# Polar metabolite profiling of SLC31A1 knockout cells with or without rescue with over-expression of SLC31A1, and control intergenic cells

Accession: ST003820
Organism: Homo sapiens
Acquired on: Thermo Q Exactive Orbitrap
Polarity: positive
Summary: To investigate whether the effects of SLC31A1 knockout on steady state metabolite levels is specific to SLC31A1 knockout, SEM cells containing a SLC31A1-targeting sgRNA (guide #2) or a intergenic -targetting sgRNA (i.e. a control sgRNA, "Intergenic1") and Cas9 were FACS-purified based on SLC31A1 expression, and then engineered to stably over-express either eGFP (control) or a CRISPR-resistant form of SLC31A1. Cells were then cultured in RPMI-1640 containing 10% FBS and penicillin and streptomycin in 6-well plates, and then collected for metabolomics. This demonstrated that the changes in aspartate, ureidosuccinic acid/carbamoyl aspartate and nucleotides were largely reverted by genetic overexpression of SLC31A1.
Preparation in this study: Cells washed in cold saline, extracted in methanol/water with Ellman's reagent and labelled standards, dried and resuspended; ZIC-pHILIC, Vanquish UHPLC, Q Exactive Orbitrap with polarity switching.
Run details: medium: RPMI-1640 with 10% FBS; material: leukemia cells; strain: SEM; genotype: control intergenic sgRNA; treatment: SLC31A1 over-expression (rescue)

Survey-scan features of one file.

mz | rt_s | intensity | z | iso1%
85.076 | 14 | 2.3e7 | - | -
144.982 | 17 | 1.8e7 | 1 | 4
85.076 | 29 | 7.1e6 | - | -
103.086 | 40 | 4.2e6 | - | -
112.087 | 41 | 3.2e7 | 1 | 5
73.076 | 41 | 2.5e7 | 1 | 4
98.071 | 41 | 1.8e7 | 1 | 5
140.082 | 41 | 1.3e7 | 1 | 6
101.071 | 41 | 1.3e7 | - | -
137.082 | 41 | 1.3e7 | 1 | 5
110.071 | 41 | 1.1e7 | 1 | 6
122.071 | 41 | 1.0e7 | 1 | 6
151.098 | 41 | 9.8e6 | 1 | 7
154.097 | 41 | 8.8e6 | - | -
117.066 | 41 | 8.0e6 | - | -
97.076 | 41 | 7.8e6 | - | -
155.092 | 41 | 7.7e6 | - | -
136.087 | 41 | 7.3e6 | 1 | 6
156.077 | 41 | 6.9e6 | - | -
126.066 | 41 | 6.3e6 | - | -
170.092 | 41 | 6.1e6 | - | -
179.093 | 41 | 6.0e6 | - | -
113.071 | 41 | 5.9e6 | - | -
128.082 | 41 | 5.9e6 | - | -
125.082 | 41 | 5.7e6 | - | -
126.102 | 41 | 5.7e6 | - | -
111.092 | 41 | 5.5e6 | - | -
167.093 | 41 | 5.4e6 | - | -
169.108 | 41 | 5.2e6 | - | -
152.082 | 41 | 5.2e6 | - | -
139.098 | 41 | 5.1e6 | - | -
115.086 | 41 | 5.1e6 | - | -
163.098 | 41 | 5.1e6 | - | -
166.097 | 41 | 5.0e6 | 1 | 7
131.081 | 41 | 5.0e6 | - | -
138.066 | 41 | 4.9e6 | 1 | 7
193.108 | 41 | 4.9e6 | - | -
114.066 | 41 | 4.9e6 | - | -
181.108 | 41 | 4.5e6 | - | -
149.082 | 41 | 4.4e6 | - | -
